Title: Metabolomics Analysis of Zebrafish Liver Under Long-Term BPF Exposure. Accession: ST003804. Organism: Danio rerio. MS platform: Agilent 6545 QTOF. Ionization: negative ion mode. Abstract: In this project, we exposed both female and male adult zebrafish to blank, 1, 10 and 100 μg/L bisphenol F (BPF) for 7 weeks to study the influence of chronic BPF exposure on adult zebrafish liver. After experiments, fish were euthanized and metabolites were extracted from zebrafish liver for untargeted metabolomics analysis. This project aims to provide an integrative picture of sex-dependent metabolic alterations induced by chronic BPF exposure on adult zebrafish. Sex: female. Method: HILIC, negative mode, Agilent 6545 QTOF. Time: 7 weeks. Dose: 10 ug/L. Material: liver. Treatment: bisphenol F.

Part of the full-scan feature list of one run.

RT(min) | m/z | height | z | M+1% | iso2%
6.52 | 277.1 | 8.1e2 | - | - | -
6.53 | 131.0 | 1.0e4 | 1 | 4 | -
6.53 | 113.0 | 8.2e2 | - | - | -
6.53 | 114.0 | 5.1e2 | - | - | -
6.55 | 319.0 | 8.0e2 | - | - | -
6.57 | 147.0 | 1.9e3 | - | - | -
6.57 | 487.2 | 9.8e2 | - | - | -
6.57 | 87.0 | 5.5e2 | - | - | -
6.58 | 191.0 | 2.6e3 | - | - | -
6.58 | 146.0 | 2.1e3 | - | - | -
6.58 | 473.2 | 8.4e2 | - | - | -
6.58 | 337.1 | 7.2e2 | - | - | -
6.60 | 129.0 | 1.2e3 | - | - | -
6.60 | 286.1 | 1.2e3 | - | - | -
6.60 | 209.0 | 9.5e2 | - | - | -
6.60 | 341.1 | 7.7e2 | - | - | -
6.60 | 116.9 | 5.6e2 | - | - | -
6.62 | 664.1 | 5.2e3 | 1 | 24 | -
6.62 | 161.0 | 2.4e3 | - | - | -
6.62 | 104.0 | 1.2e3 | - | - | -
6.62 | 87.0 | 6.2e2 | - | - | -
6.63 | 83.0 | 4.7e2 | - | - | -
6.65 | 688.2 | 9.2e2 | - | - | -
6.65 | 252.0 | 7.1e2 | - | - | -
6.67 | 693.1 | 1.1e3 | - | - | -
6.67 | 458.0 | 9.6e2 | - | - | -
6.67 | 324.1 | 7.8e2 | - | - | -
6.68 | 346.1 | 2.8e4 | 1 | 10 | 2
6.70 | 111.0 | 5.2e3 | - | - | -
6.70 | 79.0 | 2.7e3 | - | - | -
6.70 | 653.1 | 2.5e3 | 1 | 25 | -
6.70 | 173.0 | 1.6e3 | - | - | -
6.70 | 418.1 | 1.2e3 | - | - | -
6.73 | 152.5 | 8.0e2 | - | - | -
6.73 | 272.1 | 5.7e2 | - | - | -
6.75 | 306.1 | 1.3e5 | 1 | 8 | 3
6.75 | 613.2 | 2.1e3 | 1 | 30 | -
6.82 | 146.0 | 9.1e4 | 1 | 4 | 1
6.82 | 102.1 | 3.9e3 | - | - | -
6.82 | 128.0 | 2.0e3 | - | - | -
6.82 | 293.1 | 1.1e3 | - | - | -
6.82 | 766.1 | 7.4e2 | - | - | -
6.82 | 969.2 | 6.4e2 | - | - | -
6.82 | 179.1 | 5.0e2 | - | - | -
6.83 | 662.1 | 1.0e4 | 1 | 18 | -
6.83 | 540.1 | 2.7e3 | 1 | 15 | -
6.83 | 809.2 | 7.9e2 | - | - | -
6.83 | 382.6 | 7.7e2 | - | - | -
6.87 | 131.1 | 1.8e3 | - | - | -
6.87 | 488.2 | 1.7e3 | 1 | 21 | -
6.87 | 214.1 | 6.6e2 | - | - | -
6.87 | 321.1 | 5.7e2 | - | - | -
6.93 | 174.0 | 4.2e3 | - | - | -
6.93 | 474.1 | 9.9e2 | - | - | -
6.93 | 279.1 | 5.3e2 | - | - | -
6.95 | 133.0 | 1.7e3 | - | - | -
6.95 | 213.1 | 5.6e2 | - | - | -
6.95 | 231.1 | 5.4e2 | - | - | -
6.97 | 265.1 | 1.3e3 | - | - | -
6.98 | 115.0 | 7.5e2 | - | - | -
7.00 | 132.0 | 5.3e4 | 1 | 4 | -
7.01 | 88.0 | 2.4e3 | - | - | -
7.03 | 103.0 | 8.2e2 | - | - | -
7.03 | 124.0 | 5.2e2 | - | - | -
7.05 | 244.1 | 1.6e4 | 1 | 5 | -
7.05 | 97.0 | 1.5e4 | - | - | -
7.05 | 182.1 | 4.7e3 | - | - | -
7.05 | 79.0 | 2.5e3 | - | - | -
7.05 | 228.1 | 1.5e3 | - | - | -
7.05 | 96.0 | 1.5e3 | - | - | -
7.05 | 123.0 | 1.4e3 | - | - | -
7.05 | 167.0 | 8.6e2 | - | - | -
7.05 | 168.0 | 6.0e2 | - | - | -
7.05 | 280.0 | 5.5e2 | - | - | -
7.06 | 548.2 | 5.2e2 | - | - | -
7.11 | 117.0 | 1.2e4 | 1 | 4 | -
7.11 | 168.0 | 1.6e3 | - | - | -
7.11 | 134.0 | 7.5e2 | - | - | -
7.11 | 73.0 | 5.3e2 | - | - | -
7.15 | 171.0 | 1.0e4 | 1 | 3 | -
7.15 | 91.0 | 1.8e3 | - | - | -
7.15 | 304.0 | 9.1e2 | - | - | -
7.15 | 209.0 | 6.6e2 | - | - | -
7.18 | 343.0 | 1.3e3 | - | - | -
7.18 | 83.0 | 5.0e2 | - | - | -
7.20 | 147.0 | 3.3e3 | - | - | -
7.20 | 495.0 | 8.9e2 | - | - | -
7.21 | 558.1 | 4.2e3 | 1 | 16 | -
7.21 | 323.0 | 4.0e3 | 1 | 11 | -
7.25 | 145.0 | 1.2e4 | 1 | 6 | -
7.25 | 101.0 | 2.9e3 | - | - | -
7.25 | 179.1 | 6.1e2 | - | - | -
7.26 | 169.0 | 6.3e2 | - | - | -
7.26 | 189.1 | 5.2e2 | - | - | -
7.26 | 649.2 | 4.8e2 | - | - | -
7.28 | 91.0 | 2.0e3 | - | - | -
7.28 | 171.0 | 7.9e2 | - | - | -
7.31 | 487.1 | 7.2e2 | - | - | -
7.35 | 606.1 | 2.3e4 | 1 | 13 | 3
7.36 | 190.0 | 1.5e3 | - | - | -
